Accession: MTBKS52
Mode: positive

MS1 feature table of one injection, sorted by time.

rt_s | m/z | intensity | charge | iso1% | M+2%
797 | 102.129 | 8.1e0 | - | - | -
797 | 114.090 | 4.0e0 | - | - | -
797 | 141.001 | 2.9e1 | - | - | -
798 | 101.011 | 7.1e0 | - | - | -
798 | 389.829 | 5.1e0 | - | - | -
798 | 154.969 | 1.6e1 | - | - | -
798 | 102.039 | 4.1e0 | - | - | -
799 | 483.280 | 2.2e1 | - | - | -
799 | 110.522 | 5.1e0 | - | - | -
799 | 145.961 | 2.0e1 | - | - | -
799 | 183.961 | 9.1e0 | - | - | -
799 | 619.070 | 3.0e0 | - | - | -
799 | 570.440 | 3.0e0 | - | - | -
800 | 245.888 | 1.5e1 | - | - | -
800 | 113.524 | 5.1e0 | - | - | -
800 | 368.326 | 3.0e0 | - | - | -
801 | 302.983 | 2.0e1 | - | - | -
801 | 538.181 | 1.0e1 | - | - | -
801 | 578.213 | 8.8e0 | - | - | -
801 | 112.967 | 8.1e0 | - | - | -
801 | 140.994 | 3.5e1 | - | - | -
801 | 145.954 | 2.0e1 | - | - | -
801 | 144.990 | 1.2e1 | - | - | -
801 | 114.017 | 1.0e1 | - | - | -
801 | 448.244 | 9.5e0 | - | - | -
801 | 417.248 | 9.1e0 | - | - | -
801 | 274.884 | 7.1e0 | - | - | -
801 | 474.398 | 3.0e0 | - | - | -
802 | 539.194 | 3.1e1 | - | - | -
802 | 141.988 | 2.8e1 | - | - | -
802 | 100.011 | 1.2e1 | - | - | -
802 | 482.405 | 1.0e1 | - | - | -
802 | 102.091 | 4.1e0 | - | - | -
802 | 138.978 | 1.4e1 | - | - | -
802 | 163.998 | 5.1e0 | - | - | -
803 | 541.200 | 1.6e1 | - | - | -
803 | 108.958 | 4.2e0 | - | - | -
803 | 111.709 | 4.1e0 | - | - | -
803 | 141.955 | 2.8e1 | - | - | -
803 | 108.023 | 5.1e0 | - | - | -
803 | 103.953 | 3.0e0 | - | - | -
803 | 450.950 | 2.0e0 | - | - | -
804 | 102.509 | 5.1e0 | - | - | -
804 | 185.997 | 7.1e0 | - | - | -
805 | 149.030 | 8.1e0 | - | - | -
805 | 112.126 | 5.1e0 | - | - | -
805 | 103.960 | 5.1e0 | - | - | -
805 | 111.913 | 4.1e0 | - | - | -
806 | 130.975 | 8.1e0 | - | - | -
806 | 128.958 | 1.1e1 | - | - | -
807 | 114.975 | 4.1e0 | - | - | -
807 | 582.221 | 3.0e0 | - | - | -
807 | 100.014 | 1.8e1 | - | - | -
807 | 158.006 | 9.1e0 | - | - | -
807 | 112.347 | 3.0e0 | - | - | -
808 | 117.962 | 1.3e1 | - | - | -
808 | 304.983 | 8.1e0 | - | - | -
808 | 223.990 | 1.9e1 | - | - | -
809 | 245.885 | 2.0e1 | - | - | -
809 | 466.279 | 1.8e1 | - | - | -
809 | 100.955 | 6.1e0 | - | - | -
809 | 408.369 | 5.2e0 | - | - | -
809 | 312.265 | 2.5e1 | - | - | -
809 | 101.072 | 1.7e1 | - | - | -
809 | 300.984 | 8.1e0 | - | - | -
809 | 274.853 | 7.1e0 | - | - | -
810 | 447.250 | 3.5e1 | - | - | -
810 | 101.510 | 1.9e1 | - | - | -
811 | 113.017 | 3.0e1 | - | - | -
811 | 154.968 | 1.9e1 | - | - | -
811 | 145.955 | 1.9e1 | - | - | -
811 | 270.098 | 1.7e1 | - | - | -
811 | 113.518 | 6.1e0 | - | - | -
811 | 168.003 | 4.6e0 | - | - | -
812 | 141.963 | 2.7e1 | - | - | -
812 | 483.288 | 1.7e1 | - | - | -
812 | 100.960 | 6.1e0 | - | - | -
812 | 361.812 | 2.0e0 | - | - | -
812 | 130.977 | 7.1e0 | - | - | -
812 | 155.973 | 6.1e0 | - | - | -
813 | 447.258 | 3.4e1 | - | - | -
813 | 101.011 | 1.4e1 | - | - | -
813 | 125.968 | 1.3e1 | - | - | -
813 | 102.093 | 6.1e0 | - | - | -
814 | 128.953 | 1.5e1 | - | - | -
814 | 112.967 | 7.1e0 | - | - | -
814 | 488.358 | 4.1e0 | - | - | -
814 | 110.019 | 2.9e1 | - | - | -
814 | 115.970 | 2.5e1 | - | - | -
814 | 140.964 | 1.4e1 | - | - | -
815 | 156.995 | 1.7e1 | - | - | -
815 | 483.285 | 1.7e1 | - | - | -
815 | 114.014 | 7.1e0 | - | - | -
815 | 113.523 | 3.0e0 | - | - | -
816 | 506.269 | 6.1e0 | - | - | -
816 | 117.967 | 1.1e1 | - | - | -
817 | 154.977 | 1.6e1 | - | - | -
817 | 160.979 | 7.1e0 | - | - | -
817 | 113.968 | 2.2e1 | - | - | -
818 | 145.958 | 2.6e1 | - | - | -
818 | 110.021 | 2.1e1 | - | - | -
818 | 436.407 | 6.1e0 | - | - | -
818 | 102.128 | 5.1e0 | - | - | -
819 | 112.517 | 2.9e1 | - | - | -
819 | 539.187 | 2.0e1 | - | - | -
819 | 290.613 | 9.1e0 | - | - | -
819 | 153.956 | 9.1e0 | - | - | -
819 | 312.268 | 2.8e1 | - | - | -
819 | 101.072 | 1.6e1 | - | - | -
819 | 284.915 | 1.3e1 | - | - | -
820 | 142.991 | 2.2e1 | - | - | -
820 | 537.196 | 1.0e1 | - | - | -
820 | 109.519 | 4.3e0 | - | - | -
821 | 110.019 | 2.7e1 | - | - | -
821 | 483.277 | 1.6e1 | - | - | -
821 | 466.269 | 1.4e1 | - | - | -
821 | 101.012 | 1.3e1 | - | - | -
822 | 141.986 | 3.6e1 | - | - | -
822 | 100.958 | 8.3e0 | - | - | -
822 | 715.216 | 6.1e0 | - | - | -
823 | 113.964 | 1.8e1 | - | - | -
823 | 258.910 | 1.0e1 | - | - | -
823 | 155.974 | 7.1e0 | - | - | -
823 | 491.270 | 4.1e0 | - | - | -
823 | 539.194 | 2.4e1 | - | - | -
823 | 100.012 | 1.9e1 | - | - | -
823 | 101.510 | 1.3e1 | - | - | -
823 | 291.606 | 5.1e0 | - | - | -
824 | 112.520 | 3.1e1 | - | - | -
824 | 100.963 | 7.9e0 | - | - | -
824 | 658.502 | 7.1e0 | - | - | -
825 | 111.112 | 6.1e0 | - | - | -
826 | 241.889 | 3.0e1 | - | - | -
826 | 223.992 | 2.4e1 | - | - | -
826 | 337.277 | 9.1e0 | - | - | -
826 | 285.918 | 8.1e0 | - | - | -
826 | 110.973 | 4.1e0 | - | - | -
827 | 165.991 | 2.0e1 | - | - | -
827 | 147.949 | 4.1e0 | - | - | -
827 | 112.163 | 3.2e0 | - | - | -
827 | 149.986 | 5.5e0 | - | - | -
828 | 158.964 | 2.9e1 | - | - | -
828 | 138.981 | 1.2e1 | - | - | -
828 | 102.036 | 6.1e0 | - | - | -
828 | 182.964 | 3.1e1 | - | - | -
829 | 142.994 | 1.4e1 | - | - | -
829 | 483.283 | 1.2e1 | - | - | -
829 | 172.989 | 4.1e0 | - | - | -
829 | 487.349 | 8.1e0 | - | - | -
829 | 270.099 | 7.1e0 | - | - | -
829 | 149.031 | 6.1e0 | - | - | -
830 | 417.254 | 6.1e0 | - | - | -
830 | 834.594 | 7.1e0 | - | - | -
830 | 187.982 | 3.0e0 | - | - | -
831 | 182.967 | 3.6e1 | - | - | -
831 | 114.020 | 1.0e1 | - | - | -
831 | 102.130 | 9.1e0 | - | - | -
832 | 312.267 | 8.1e0 | - | - | -
832 | 438.383 | 5.1e0 | - | - | -
832 | 158.005 | 5.1e0 | - | - | -
832 | 181.986 | 3.0e0 | - | - | -
832 | 145.959 | 2.7e1 | - | - | -
832 | 137.968 | 1.0e1 | - | - | -
832 | 128.960 | 8.1e0 | - | - | -
832 | 336.321 | 3.0e0 | - | - | -
833 | 101.073 | 2.0e1 | - | - | -
833 | 256.919 | 1.0e1 | - | - | -
833 | 163.994 | 5.1e0 | - | - | -
833 | 265.869 | 2.0e0 | - | - | -
834 | 286.917 | 1.4e1 | - | - | -
835 | 641.460 | 6.1e0 | - | - | -
835 | 839.570 | 1.2e1 | - | - | -
836 | 115.966 | 3.0e1 | - | - | -
836 | 658.529 | 8.1e0 | - | - | -
836 | 285.922 | 5.1e0 | - | - | -
836 | 157.998 | 5.1e0 | - | - | -
836 | 102.033 | 4.1e0 | - | - | -
837 | 101.509 | 1.5e1 | - | - | -
837 | 117.961 | 1.1e1 | - | - | -
837 | 108.020 | 4.1e0 | - | - | -
837 | 101.959 | 3.2e0 | - | - | -
837 | 111.864 | 3.0e0 | - | - | -
838 | 101.010 | 1.2e1 | - | - | -
838 | 614.494 | 1.1e1 | - | - | -
838 | 125.964 | 7.8e0 | - | - | -
838 | 167.982 | 4.1e0 | - | - | -
838 | 245.882 | 2.1e1 | - | - | -
839 | 142.995 | 2.5e1 | - | - | -
839 | 100.015 | 2.3e1 | - | - | -
840 | 145.957 | 2.5e1 | - | - | -
840 | 156.993 | 1.7e1 | - | - | -
841 | 137.967 | 1.3e1 | - | - | -
841 | 102.127 | 1.0e1 | - | - | -
841 | 149.020 | 8.1e0 | - | - | -
841 | 185.988 | 6.5e0 | - | - | -
841 | 747.549 | 6.2e0 | - | - | -
841 | 163.993 | 6.1e0 | - | - | -
841 | 100.964 | 6.1e0 | - | - | -
841 | 752.550 | 5.1e0 | - | - | -
842 | 186.980 | 3.7e1 | - | - | -
842 | 223.068 | 1.2e1 | - | - | -
843 | 158.963 | 1.5e1 | - | - | -
843 | 494.173 | 1.5e1 | - | - | -
843 | 117.961 | 1.1e1 | - | - | -
843 | 114.017 | 8.1e0 | - | - | -
843 | 311.260 | 1.0e1 | - | - | -
844 | 141.987 | 3.3e1 | - | - | -
844 | 115.970 | 2.6e1 | - | - | -
844 | 746.557 | 1.3e1 | - | - | -
844 | 128.959 | 7.1e0 | - | - | -
845 | 223.991 | 2.5e1 | - | - | -
845 | 101.071 | 1.6e1 | - | - | -
846 | 270.108 | 1.1e1 | - | - | -
846 | 101.010 | 1.1e1 | - | - | -
846 | 245.886 | 2.4e1 | - | - | -
847 | 102.134 | 8.5e0 | - | - | -
847 | 100.957 | 7.1e0 | - | - | -
847 | 110.021 | 2.1e1 | - | - | -
847 | 158.968 | 1.7e1 | - | - | -
848 | 115.967 | 2.4e1 | - | - | -
848 | 113.968 | 1.9e1 | - | - | -
848 | 505.259 | 1.0e1 | - | - | -
848 | 154.966 | 1.3e1 | - | - | -
848 | 494.187 | 8.1e0 | - | - | -
849 | 223.996 | 2.6e1 | - | - | -
849 | 284.916 | 2.1e1 | - | - | -
849 | 130.970 | 7.1e0 | - | - | -
849 | 117.963 | 1.1e1 | - | - | -
849 | 178.991 | 7.1e0 | - | - | -
849 | 454.443 | 4.1e0 | - | - | -
851 | 270.095 | 1.8e1 | - | - | -
851 | 531.392 | 1.0e1 | - | - | -
851 | 663.478 | 9.1e0 | - | - | -
851 | 149.031 | 6.1e0 | - | - | -
851 | 223.992 | 2.7e1 | - | - | -
851 | 286.907 | 1.2e1 | - | - | -
851 | 182.187 | 8.0e0 | - | - | -
851 | 927.263 | 6.1e0 | - | - | -
851 | 101.006 | 6.1e0 | - | - | -
852 | 138.979 | 1.4e1 | - | - | -
852 | 154.974 | 1.3e1 | - | - | -
852 | 101.967 | 1.1e1 | - | - | -
852 | 505.243 | 1.5e1 | - | - | -
852 | 290.606 | 7.1e0 | - | - | -
853 | 313.905 | 6.1e0 | - | - | -
853 | 466.267 | 2.4e1 | - | - | -
854 | 141.988 | 3.1e1 | - | - | -
854 | 245.891 | 1.7e1 | - | - | -
854 | 186.980 | 3.8e1 | - | - | -
854 | 245.881 | 3.2e1 | - | - | -
854 | 114.016 | 9.6e0 | - | - | -
855 | 539.189 | 2.7e1 | - | - | -
855 | 110.022 | 2.4e1 | - | - | -
855 | 182.970 | 3.5e1 | - | - | -
855 | 102.512 | 4.1e0 | - | - | -
856 | 113.966 | 1.6e1 | - | - | -
856 | 101.073 | 1.5e1 | - | - | -
856 | 505.248 | 2.5e1 | - | - | -
857 | 466.278 | 2.7e1 | - | - | -
857 | 117.964 | 1.4e1 | - | - | -
857 | 285.923 | 1.0e1 | - | - | -
857 | 137.967 | 9.1e0 | - | - | -
857 | 480.459 | 8.7e0 | - | - | -
858 | 110.018 | 1.7e1 | - | - | -
858 | 487.368 | 1.4e1 | - | - | -
858 | 540.183 | 7.1e0 | - | - | -
859 | 165.993 | 1.8e1 | - | - | -
859 | 101.012 | 1.4e1 | - | - | -
859 | 125.975 | 7.1e0 | - | - | -
860 | 541.194 | 2.0e1 | - | - | -
860 | 590.559 | 1.0e1 | - | - | -
860 | 272.885 | 4.1e0 | - | - | -
861 | 145.960 | 2.9e1 | - | - | -
861 | 443.347 | 1.9e1 | - | - | -
861 | 537.193 | 6.1e0 | - | - | -
861 | 158.965 | 1.9e1 | - | - | -
861 | 582.597 | 7.1e0 | - | - | -
861 | 602.583 | 6.1e0 | - | - | -
862 | 241.886 | 3.2e1 | - | - | -
862 | 284.917 | 2.2e1 | - | - | -
863 | 138.978 | 1.8e1 | - | - | -
864 | 113.518 | 5.1e0 | - | - | -
864 | 505.464 | 5.1e0 | - | - | -
865 | 448.268 | 1.9e1 | - | - | -
865 | 575.431 | 7.1e0 | - | - | -
865 | 103.963 | 3.0e0 | - | - | -
865 | 101.509 | 1.1e1 | - | - | -
865 | 592.557 | 9.4e0 | - | - | -
866 | 487.362 | 9.1e0 | - | - | -
866 | 636.632 | 4.6e0 | - | - | -
867 | 102.126 | 1.0e1 | - | - | -
867 | 178.998 | 1.0e1 | - | - | -
867 | 313.908 | 1.3e1 | - | - | -
867 | 140.470 | 5.1e0 | - | - | -
867 | 131.537 | 4.1e0 | - | - | -
868 | 270.100 | 1.9e1 | - | - | -
868 | 102.511 | 4.1e0 | - | - | -
868 | 588.540 | 8.1e0 | - | - | -
868 | 520.485 | 5.1e0 | - | - | -
869 | 245.886 | 2.7e1 | - | - | -
869 | 101.512 | 1.2e1 | - | - | -
869 | 101.070 | 1.7e1 | - | - | -
869 | 100.957 | 8.1e0 | - | - | -
869 | 466.475 | 7.2e0 | - | - | -
869 | 576.549 | 6.1e0 | - | - | -
870 | 138.978 | 1.1e1 | - | - | -
870 | 483.281 | 7.1e0 | - | - | -
870 | 117.958 | 8.3e0 | - | - | -
870 | 562.501 | 7.7e0 | - | - | -
871 | 241.894 | 1.7e1 | - | - | -
871 | 137.968 | 9.1e0 | - | - | -
871 | 518.473 | 8.1e0 | - | - | -
871 | 312.254 | 6.1e0 | - | - | -
871 | 241.885 | 2.3e1 | - | - | -
871 | 302.980 | 1.4e1 | - | - | -
872 | 115.970 | 2.8e1 | - | - | -
872 | 466.274 | 2.0e1 | - | - | -
872 | 145.953 | 2.2e1 | - | - | -
872 | 125.976 | 1.0e1 | - | - | -
872 | 520.492 | 6.1e0 | - | - | -
872 | 172.985 | 4.1e0 | - | - | -
873 | 466.439 | 1.5e1 | - | - | -
873 | 113.965 | 1.0e1 | - | - | -
873 | 102.132 | 9.1e0 | - | - | -
873 | 256.265 | 2.7e1 | - | - | -
873 | 146.988 | 9.0e0 | - | - | -
873 | 295.896 | 7.1e0 | - | - | -
874 | 596.615 | 6.1e0 | - | - | -
874 | 128.963 | 7.1e0 | - | - | -
874 | 242.889 | 5.1e0 | - | - | -
875 | 110.020 | 1.9e1 | - | - | -
876 | 142.988 | 1.7e1 | - | - | -
876 | 449.263 | 1.2e1 | - | - | -
876 | 245.882 | 3.3e1 | - | - | -
876 | 241.890 | 2.0e1 | - | - | -
876 | 101.969 | 8.1e0 | - | - | -
877 | 522.507 | 9.1e0 | - | - | -
877 | 510.492 | 8.2e0 | - | - | -
878 | 284.921 | 3.1e1 | - | - | -
878 | 580.581 | 8.1e0 | - | - | -
878 | 426.413 | 3.0e0 | - | - | -
878 | 541.213 | 1.8e1 | - | - | -
878 | 101.512 | 1.3e1 | - | - | -
878 | 580.567 | 9.1e0 | - | - | -
878 | 138.980 | 9.1e0 | - | - | -
878 | 352.326 | 6.1e0 | - | - | -
879 | 100.013 | 2.2e1 | - | - | -
879 | 927.226 | 6.1e0 | - | - | -
879 | 165.991 | 1.6e1 | - | - | -
879 | 258.916 | 1.1e1 | - | - | -
879 | 638.694 | 7.1e0 | - | - | -
879 | 518.463 | 4.1e0 | - | - | -
880 | 100.960 | 1.3e1 | - | - | -
880 | 291.613 | 5.1e0 | - | - | -
880 | 538.543 | 9.1e0 | - | - | -
881 | 113.020 | 2.9e1 | - | - | -
881 | 115.970 | 2.2e1 | - | - | -
881 | 539.193 | 2.2e1 | - | - | -
881 | 654.341 | 2.0e1 | - | - | -
881 | 630.609 | 6.8e0 | - | - | -
882 | 284.917 | 3.0e1 | - | - | -
882 | 142.993 | 2.4e1 | - | - | -
882 | 566.560 | 1.2e1 | - | - | -
882 | 153.969 | 7.1e0 | - | - | -
883 | 443.334 | 8.1e0 | - | - | -
883 | 183.962 | 6.1e0 | - | - | -
884 | 391.826 | 8.1e0 | - | - | -
884 | 270.104 | 1.7e1 | - | - | -
885 | 311.263 | 1.9e1 | - | - | -
885 | 522.498 | 1.3e1 | - | - | -
885 | 636.650 | 1.0e1 | - | - | -
885 | 592.586 | 9.1e0 | - | - | -
885 | 125.975 | 5.8e0 | - | - | -
885 | 241.889 | 2.8e1 | - | - | -
885 | 591.592 | 7.1e0 | - | - | -
886 | 648.647 | 8.1e0 | - | - | -
886 | 533.500 | 6.1e0 | - | - | -
886 | 256.906 | 1.2e1 | - | - | -
886 | 560.511 | 9.1e0 | - | - | -
887 | 145.960 | 2.9e1 | - | - | -
887 | 596.611 | 1.1e1 | - | - | -
887 | 555.551 | 6.1e0 | - | - | -
887 | 616.576 | 1.2e1 | - | - | -
887 | 138.979 | 1.2e1 | - | - | -
887 | 291.896 | 6.1e0 | - | - | -
888 | 539.202 | 2.7e1 | - | - | -
888 | 550.551 | 1.8e1 | - | - | -
888 | 114.018 | 1.3e1 | - | - | -
888 | 223.995 | 3.5e1 | - | - | -
889 | 505.256 | 2.5e1 | - | - | -
889 | 285.917 | 1.0e1 | - | - | -
889 | 589.562 | 7.1e0 | - | - | -
889 | 125.967 | 5.1e0 | - | - | -
889 | 637.322 | 2.2e1 | - | - | -
889 | 244.890 | 1.5e1 | - | - | -
889 | 302.988 | 1.2e1 | - | - | -
889 | 494.819 | 1.0e1 | - | - | -
890 | 641.137 | 6.1e0 | - | - | -
890 | 565.562 | 6.1e0 | - | - | -
890 | 652.648 | 5.1e0 | - | - | -
